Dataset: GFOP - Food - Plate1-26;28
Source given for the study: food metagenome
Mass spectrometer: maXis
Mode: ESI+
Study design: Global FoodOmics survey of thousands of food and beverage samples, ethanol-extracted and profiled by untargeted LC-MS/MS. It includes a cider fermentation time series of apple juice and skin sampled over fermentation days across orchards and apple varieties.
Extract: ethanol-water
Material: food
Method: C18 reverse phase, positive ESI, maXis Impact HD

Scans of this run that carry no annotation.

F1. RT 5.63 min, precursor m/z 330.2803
105.034 (16), 149.060 (100), 150.064 (7), 205.148 (18), 274.218 (61), 275.221 (16), 276.226 (2), 330.278 (22)

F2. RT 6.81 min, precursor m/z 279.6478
104.107 (33), 125.001 (25), 131.003 (21), 131.048 (19), 172.951 (17), 184.073 (100), 189.054 (47), 198.967 (23), 216.980 (23), 228.979 (16)

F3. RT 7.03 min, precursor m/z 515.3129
104.108 (38), 146.983 (21), 184.076 (6), 313.275 (23), 314.280 (5), 459.249 (100), 460.251 (15), 478.331 (11), 479.335 (5), 515.320 (6)

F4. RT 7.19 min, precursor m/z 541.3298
86.098 (11), 104.108 (47), 146.982 (19), 184.073 (10), 339.289 (23), 485.265 (100), 486.265 (19), 504.346 (7), 539.315 (16), 541.324 (10)

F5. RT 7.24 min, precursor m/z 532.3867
89.060 (33), 121.067 (28), 133.088 (49), 165.092 (44), 209.117 (22), 233.191 (100), 277.214 (76), 403.232 (32), 515.357 (25), 532.386 (20)

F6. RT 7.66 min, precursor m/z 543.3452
104.109 (37), 146.983 (15), 247.205 (10), 283.097 (5), 291.230 (5), 337.103 (9), 341.304 (18), 487.281 (100), 488.282 (14), 506.359 (6)

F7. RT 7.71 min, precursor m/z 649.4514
184.075 (4), 337.105 (36), 338.106 (6), 346.275 (1), 649.450 (100)

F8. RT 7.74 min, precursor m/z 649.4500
184.074 (20), 307.268 (5), 337.106 (100), 338.108 (26), 647.697 (3), 649.448 (24)

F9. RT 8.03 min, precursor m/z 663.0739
133.087 (31), 184.079 (37), 283.263 (28), 309.277 (100), 310.282 (61), 365.102 (27), 481.260 (23), 525.287 (38), 569.315 (21), 622.032 (82)

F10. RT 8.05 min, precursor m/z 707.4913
89.061 (2), 133.088 (3), 184.073 (3), 283.262 (2), 303.087 (2), 309.280 (8), 365.108 (4), 365.136 (4), 389.303 (4), 707.492 (100)

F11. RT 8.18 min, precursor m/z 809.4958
133.087 (11), 177.113 (6), 184.073 (11), 309.280 (66), 310.283 (17), 525.288 (4), 806.479 (13), 806.977 (11), 807.486 (5), 809.486 (100)

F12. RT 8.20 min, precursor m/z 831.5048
133.087 (8), 177.113 (4), 309.280 (64), 310.283 (17), 311.286 (3), 828.489 (10), 828.995 (10), 829.494 (7), 829.992 (3), 831.500 (100)

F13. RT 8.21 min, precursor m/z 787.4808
133.087 (11), 177.112 (5), 184.072 (7), 309.279 (73), 310.283 (15), 481.259 (4), 784.465 (15), 784.968 (11), 785.467 (8), 787.472 (100)

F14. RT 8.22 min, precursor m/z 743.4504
89.062 (3), 133.085 (9), 177.112 (5), 309.278 (67), 310.282 (19), 603.534 (7), 740.437 (11), 740.945 (9), 741.437 (4), 743.449 (100)

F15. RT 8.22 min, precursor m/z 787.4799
89.062 (3), 133.087 (10), 177.114 (6), 184.076 (7), 309.280 (61), 310.283 (15), 784.465 (13), 784.960 (8), 785.462 (5), 787.473 (100)

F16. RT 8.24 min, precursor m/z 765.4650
89.060 (7), 133.086 (9), 309.279 (65), 310.285 (15), 365.104 (4), 627.534 (3), 762.456 (13), 762.948 (8), 763.454 (4), 765.460 (100)

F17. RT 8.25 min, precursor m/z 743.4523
89.062 (6), 133.088 (7), 184.075 (4), 309.280 (64), 310.283 (15), 603.534 (8), 740.442 (10), 740.940 (12), 741.449 (6), 743.447 (100)

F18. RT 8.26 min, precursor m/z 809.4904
89.060 (3), 133.086 (10), 184.075 (21), 309.279 (49), 310.284 (12), 437.232 (3), 806.481 (9), 806.983 (9), 807.472 (7), 809.485 (100)

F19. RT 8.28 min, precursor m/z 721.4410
133.086 (7), 184.074 (10), 265.260 (6), 309.280 (62), 310.284 (18), 577.521 (25), 578.520 (17), 718.425 (16), 718.938 (11), 721.435 (100)

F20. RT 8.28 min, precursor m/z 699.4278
89.062 (7), 133.085 (14), 184.073 (10), 309.280 (42), 310.284 (21), 519.262 (9), 696.415 (11), 696.917 (7), 697.913 (6), 699.420 (100)

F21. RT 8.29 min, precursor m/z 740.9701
133.084 (19), 177.111 (11), 184.073 (10), 309.279 (100), 310.280 (36), 365.098 (7), 599.513 (8), 603.541 (21), 604.531 (8), 738.563 (9)

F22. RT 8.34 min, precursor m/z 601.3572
95.089 (2), 307.265 (11), 308.266 (2), 337.108 (2), 338.106 (3), 365.105 (2), 598.348 (2), 601.358 (100)

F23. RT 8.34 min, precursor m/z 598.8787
133.085 (16), 283.099 (54), 284.102 (19), 307.265 (100), 308.266 (22), 337.109 (49), 338.106 (16), 365.112 (18), 419.228 (18)

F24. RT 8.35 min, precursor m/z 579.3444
81.073 (2), 89.060 (3), 93.072 (2), 109.103 (3), 307.262 (12), 308.267 (4), 337.106 (2), 365.106 (2), 576.351 (3), 579.344 (100)

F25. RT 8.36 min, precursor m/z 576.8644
95.089 (28), 133.088 (28), 263.239 (33), 307.267 (100), 308.264 (35), 309.274 (37), 337.108 (30)

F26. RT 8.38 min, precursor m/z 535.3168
99.042 (3), 109.104 (4), 147.116 (4), 307.265 (12), 308.265 (6), 375.196 (2), 532.306 (5), 532.820 (3), 535.316 (100)

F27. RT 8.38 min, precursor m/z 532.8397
307.264 (100)

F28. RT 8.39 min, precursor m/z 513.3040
133.092 (5), 307.266 (15), 510.301 (5), 513.304 (100)

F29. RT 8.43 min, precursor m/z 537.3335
81.072 (4), 307.261 (21), 308.271 (7), 535.312 (5), 535.810 (5), 537.334 (100)

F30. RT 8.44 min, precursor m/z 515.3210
231.144 (8), 307.265 (21), 308.267 (7), 512.314 (6), 512.815 (7), 513.312 (6), 515.321 (100)

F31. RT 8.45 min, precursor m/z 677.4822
184.072 (14), 337.105 (30), 338.110 (4), 350.264 (6), 365.136 (39), 677.483 (100)

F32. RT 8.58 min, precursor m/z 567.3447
282.287 (5), 283.266 (25), 284.265 (5), 310.316 (3), 337.102 (3), 365.109 (2), 564.329 (3), 567.342 (100)

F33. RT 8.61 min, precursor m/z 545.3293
133.090 (3), 283.265 (40), 288.164 (3), 305.157 (3), 309.281 (3), 337.109 (3), 339.213 (3), 379.284 (3), 545.329 (100)

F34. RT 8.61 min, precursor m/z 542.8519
283.095 (14), 283.264 (100), 284.261 (18), 339.221 (12)

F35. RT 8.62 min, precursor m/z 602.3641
309.280 (23), 310.281 (7), 365.101 (4), 379.278 (4), 602.362 (100)

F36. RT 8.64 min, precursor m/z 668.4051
133.089 (1), 309.279 (26), 310.282 (5), 337.102 (1), 523.272 (1), 622.030 (7), 623.034 (2), 665.397 (1), 665.901 (1), 668.404 (100)

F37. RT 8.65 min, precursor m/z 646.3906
89.060 (1), 99.045 (1), 133.088 (1), 149.133 (1), 309.281 (24), 310.283 (6), 337.105 (5), 393.211 (1), 643.383 (2), 646.390 (100)

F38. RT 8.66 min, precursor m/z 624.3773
309.280 (4), 475.995 (2), 477.990 (4), 540.006 (10), 558.017 (4), 622.029 (100), 624.377 (17)

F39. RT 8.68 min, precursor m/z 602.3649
89.062 (1), 99.045 (1), 133.087 (1), 265.255 (1), 309.280 (21), 310.283 (6), 311.287 (1), 599.355 (1), 599.857 (1), 602.364 (100)

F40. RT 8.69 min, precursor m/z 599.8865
89.061 (3), 133.087 (5), 177.111 (4), 247.240 (3), 265.251 (3), 283.094 (5), 309.280 (100), 310.283 (23), 337.104 (6), 479.244 (3)

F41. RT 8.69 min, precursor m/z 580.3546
89.061 (1), 133.086 (1), 309.280 (23), 310.284 (6), 311.286 (1), 435.221 (1), 479.248 (1), 577.340 (2), 577.844 (1), 580.351 (100)

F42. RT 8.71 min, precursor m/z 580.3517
89.061 (1), 133.088 (1), 135.119 (1), 309.280 (22), 310.282 (5), 391.197 (1), 435.224 (1), 479.244 (1), 577.843 (1), 580.350 (100)

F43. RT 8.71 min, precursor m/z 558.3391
99.046 (1), 133.088 (2), 265.255 (1), 309.280 (24), 310.283 (6), 311.285 (1), 555.327 (1), 555.834 (1), 556.334 (1), 558.337 (100)

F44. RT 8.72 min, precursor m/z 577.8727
89.061 (4), 95.084 (3), 99.044 (3), 133.088 (5), 265.254 (4), 309.279 (100), 310.284 (24), 435.212 (3), 437.239 (2), 523.276 (3)

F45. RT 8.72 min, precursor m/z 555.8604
89.061 (4), 95.088 (3), 121.103 (3), 133.087 (5), 135.117 (4), 265.252 (4), 309.280 (100), 310.283 (26), 311.286 (4), 393.212 (3)

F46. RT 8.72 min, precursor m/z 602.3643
89.062 (7), 133.087 (10), 144.077 (4), 166.091 (5), 177.112 (6), 265.253 (4), 309.280 (100), 310.285 (27), 365.103 (4), 602.366 (25)

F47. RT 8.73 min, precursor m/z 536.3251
89.061 (1), 99.043 (1), 149.134 (1), 309.280 (29), 310.283 (7), 311.290 (1), 521.258 (1), 533.314 (2), 533.817 (2), 536.325 (100)

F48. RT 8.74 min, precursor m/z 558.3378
89.061 (1), 133.086 (1), 265.250 (1), 305.157 (1), 309.279 (43), 310.284 (7), 391.193 (1), 555.332 (2), 555.831 (3), 558.338 (100)

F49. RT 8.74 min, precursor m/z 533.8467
83.087 (3), 89.062 (3), 121.103 (3), 133.089 (5), 135.118 (5), 247.241 (3), 265.251 (4), 309.279 (100), 310.283 (27), 311.287 (4)

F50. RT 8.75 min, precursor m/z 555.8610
83.082 (2), 89.062 (5), 133.087 (7), 177.115 (5), 265.252 (4), 309.280 (100), 310.282 (21), 311.286 (2), 393.213 (3), 437.226 (2)

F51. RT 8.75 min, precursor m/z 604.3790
144.079 (6), 309.279 (47), 310.280 (10), 349.197 (4), 365.101 (4), 602.363 (58), 602.864 (42), 604.378 (100)

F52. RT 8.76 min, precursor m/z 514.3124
89.059 (1), 99.045 (1), 121.102 (1), 133.086 (2), 238.095 (1), 309.279 (28), 310.281 (6), 511.301 (2), 511.804 (2), 514.312 (100)

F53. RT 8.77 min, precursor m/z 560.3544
121.102 (1), 133.087 (2), 177.111 (1), 309.280 (26), 310.284 (7), 393.214 (1), 557.339 (2), 558.343 (3), 558.847 (1), 560.354 (100)

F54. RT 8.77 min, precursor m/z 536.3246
89.061 (6), 133.086 (7), 135.120 (3), 177.115 (2), 265.256 (4), 309.280 (100), 310.284 (19), 311.285 (5), 353.306 (2), 536.325 (26)

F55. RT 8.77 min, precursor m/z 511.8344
83.085 (6), 305.151 (6), 309.278 (100), 310.284 (24)

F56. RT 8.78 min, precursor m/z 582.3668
309.282 (44), 310.284 (17), 580.352 (89), 580.850 (84), 582.367 (100)

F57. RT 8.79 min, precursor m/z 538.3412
133.088 (2), 247.243 (1), 309.279 (31), 310.283 (9), 349.181 (1), 393.212 (2), 437.238 (1), 535.833 (2), 536.326 (2), 538.340 (100)

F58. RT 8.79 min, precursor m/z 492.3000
133.086 (8), 135.118 (9), 203.053 (7), 309.240 (13), 309.279 (94), 310.284 (22), 489.294 (6), 489.794 (10), 492.300 (100)

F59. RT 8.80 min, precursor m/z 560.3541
89.062 (6), 95.086 (3), 309.279 (38), 310.284 (11), 558.278 (3), 558.338 (69), 558.839 (43), 560.353 (100)

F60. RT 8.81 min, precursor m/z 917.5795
309.279 (4), 310.282 (3), 311.286 (1), 917.581 (100)

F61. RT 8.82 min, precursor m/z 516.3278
95.082 (1), 97.103 (1), 109.104 (2), 133.088 (1), 144.081 (1), 265.253 (2), 309.280 (34), 310.282 (7), 513.323 (3), 516.327 (100)

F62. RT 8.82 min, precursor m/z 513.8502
121.100 (3), 133.083 (6), 135.116 (4), 144.077 (3), 149.135 (5), 177.113 (4), 196.089 (4), 265.250 (3), 309.280 (100), 310.282 (24)

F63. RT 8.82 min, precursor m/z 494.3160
109.103 (1), 111.117 (1), 133.088 (3), 149.130 (1), 309.280 (31), 310.283 (10), 491.311 (2), 491.811 (3), 492.303 (2), 494.314 (100)

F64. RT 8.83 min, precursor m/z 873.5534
133.087 (1), 184.071 (1), 309.280 (5), 310.284 (3), 873.555 (100)

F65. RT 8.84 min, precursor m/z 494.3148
107.087 (2), 184.075 (3), 196.089 (3), 309.280 (34), 310.282 (6), 311.288 (4), 491.307 (3), 491.805 (3), 492.302 (4), 494.315 (100)

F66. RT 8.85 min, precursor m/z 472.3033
121.106 (5), 149.135 (5), 196.085 (6), 218.099 (7), 309.281 (47), 310.283 (10), 363.172 (5), 469.291 (21), 469.792 (12), 472.302 (100)

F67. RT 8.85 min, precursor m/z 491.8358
309.278 (100), 310.279 (26)

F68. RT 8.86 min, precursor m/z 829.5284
146.982 (3), 184.070 (4), 309.277 (17), 310.281 (6), 365.104 (3), 647.504 (3), 811.572 (2), 829.529 (100)

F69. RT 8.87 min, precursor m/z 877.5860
133.086 (1), 309.280 (5), 310.283 (4), 311.284 (1), 873.559 (1), 874.560 (1), 877.586 (100)

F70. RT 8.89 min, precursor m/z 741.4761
184.075 (11), 306.277 (3), 337.109 (3), 337.274 (3), 365.104 (3), 601.516 (3), 603.534 (46), 604.537 (15), 605.541 (3), 741.475 (100)

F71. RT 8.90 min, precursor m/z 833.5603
184.073 (1), 309.279 (6), 310.281 (4), 311.285 (1), 830.524 (1), 830.601 (1), 833.560 (100)

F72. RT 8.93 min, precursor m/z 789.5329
184.033 (1), 184.074 (13), 185.076 (2), 309.280 (4), 310.282 (4), 311.282 (1), 785.499 (1), 786.512 (2), 786.589 (1), 789.534 (100)

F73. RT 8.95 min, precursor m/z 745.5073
184.074 (4), 265.253 (1), 309.282 (2), 310.284 (4), 365.107 (1), 603.535 (12), 604.539 (5), 605.544 (2), 742.480 (1), 745.507 (100)

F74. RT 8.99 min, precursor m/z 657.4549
283.092 (3), 309.279 (1), 310.282 (1), 311.286 (1), 337.105 (1), 657.455 (100)

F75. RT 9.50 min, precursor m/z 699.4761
157.103 (5), 175.133 (5), 184.076 (7), 365.105 (13), 699.478 (100)

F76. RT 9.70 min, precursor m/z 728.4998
157.103 (5), 175.133 (5), 184.075 (89), 337.280 (3), 365.106 (9), 447.295 (4), 505.330 (4), 728.496 (100)

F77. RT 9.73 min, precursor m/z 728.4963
184.073 (80), 185.075 (4), 337.102 (16), 338.107 (5), 365.111 (7), 389.244 (4), 447.294 (4), 505.335 (3), 621.431 (3), 728.495 (100)

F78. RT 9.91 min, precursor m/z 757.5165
184.074 (100), 185.077 (4), 757.518 (13)

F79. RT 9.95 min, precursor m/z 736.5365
108.084 (5), 117.092 (10), 137.106 (4), 184.073 (50), 365.104 (9), 554.519 (4), 593.450 (6), 599.499 (4), 734.578 (4), 736.532 (100)

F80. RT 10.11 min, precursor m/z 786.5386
124.997 (2), 184.074 (100), 185.077 (7), 784.586 (8), 786.538 (36)

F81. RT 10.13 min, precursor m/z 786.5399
184.074 (100), 185.077 (4), 784.585 (7), 786.538 (31)

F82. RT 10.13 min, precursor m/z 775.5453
117.092 (25), 175.135 (14), 184.075 (100), 186.125 (14), 313.198 (10), 389.249 (26), 447.294 (22), 563.381 (14), 679.452 (11), 737.499 (12)

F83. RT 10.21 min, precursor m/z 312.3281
149.060 (14), 312.327 (100)

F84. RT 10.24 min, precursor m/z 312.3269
105.034 (9), 149.061 (14), 189.054 (5), 312.326 (100)

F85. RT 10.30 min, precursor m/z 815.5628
175.133 (3), 184.074 (25), 337.106 (17), 338.110 (4), 389.252 (5), 563.373 (4), 679.457 (3), 687.635 (4), 737.505 (3), 815.559 (100)

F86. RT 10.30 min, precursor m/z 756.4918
184.074 (100), 185.078 (6), 756.495 (12)

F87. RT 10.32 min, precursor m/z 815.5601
184.074 (21), 185.078 (2), 337.107 (5), 338.112 (2), 365.108 (4), 505.336 (3), 563.380 (3), 621.413 (2), 687.624 (2), 815.559 (100)

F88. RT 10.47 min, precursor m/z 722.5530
184.075 (8), 262.256 (12), 365.104 (5), 493.345 (3), 539.521 (6), 578.522 (4), 622.495 (4), 719.463 (5), 722.554 (100)

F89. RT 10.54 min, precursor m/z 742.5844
184.074 (33), 250.254 (10), 262.254 (100), 263.257 (19), 280.263 (15), 300.292 (9), 544.508 (26), 545.515 (13), 562.517 (22), 598.488 (17)

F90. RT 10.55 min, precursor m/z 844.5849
186.123 (4), 337.106 (2), 365.113 (5), 447.294 (3), 505.338 (2), 505.389 (3), 563.374 (2), 621.415 (3), 679.470 (2), 844.583 (100)

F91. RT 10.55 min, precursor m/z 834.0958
115.075 (17), 184.073 (100), 337.106 (30), 389.249 (23), 447.294 (34), 505.342 (24), 563.387 (13), 621.422 (16), 679.469 (17), 737.501 (13)

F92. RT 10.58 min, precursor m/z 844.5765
117.092 (5), 157.102 (4), 184.075 (4), 337.105 (6), 365.105 (9), 447.289 (4), 505.341 (3), 507.358 (6), 563.363 (4), 844.580 (100)

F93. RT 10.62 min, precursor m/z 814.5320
184.075 (76), 185.076 (7), 200.122 (5), 337.102 (9), 365.109 (14), 475.284 (8), 651.515 (8), 673.518 (7), 687.615 (7), 814.532 (100)

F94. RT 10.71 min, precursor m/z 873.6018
184.072 (4), 186.125 (3), 365.112 (13), 366.117 (4), 447.298 (4), 563.378 (5), 575.510 (4), 621.410 (4), 679.471 (5), 873.600 (100)

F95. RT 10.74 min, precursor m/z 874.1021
365.108 (15), 447.289 (4), 505.333 (3), 563.379 (3), 575.506 (2), 679.465 (3), 680.465 (2), 737.500 (4), 872.590 (12), 874.103 (100)

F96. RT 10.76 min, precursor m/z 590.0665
203.053 (6), 363.091 (6), 365.110 (27), 366.117 (5), 521.377 (6), 587.541 (6), 590.065 (100)

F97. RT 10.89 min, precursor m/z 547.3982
99.080 (4), 243.161 (16), 244.163 (5), 265.142 (8), 409.331 (6), 431.310 (4), 437.363 (21), 438.367 (8), 459.346 (9), 547.398 (100)

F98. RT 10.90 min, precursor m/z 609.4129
308.295 (6), 447.295 (6), 547.390 (8), 548.409 (10), 606.483 (5), 607.493 (5), 609.414 (100)

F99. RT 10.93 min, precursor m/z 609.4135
271.187 (5), 282.317 (4), 313.273 (4), 409.759 (3), 447.302 (7), 609.411 (100)

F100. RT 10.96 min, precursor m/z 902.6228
99.082 (3), 117.092 (3), 244.168 (3), 337.105 (3), 447.300 (3), 505.333 (3), 621.419 (5), 679.461 (3), 737.503 (4), 902.624 (100)
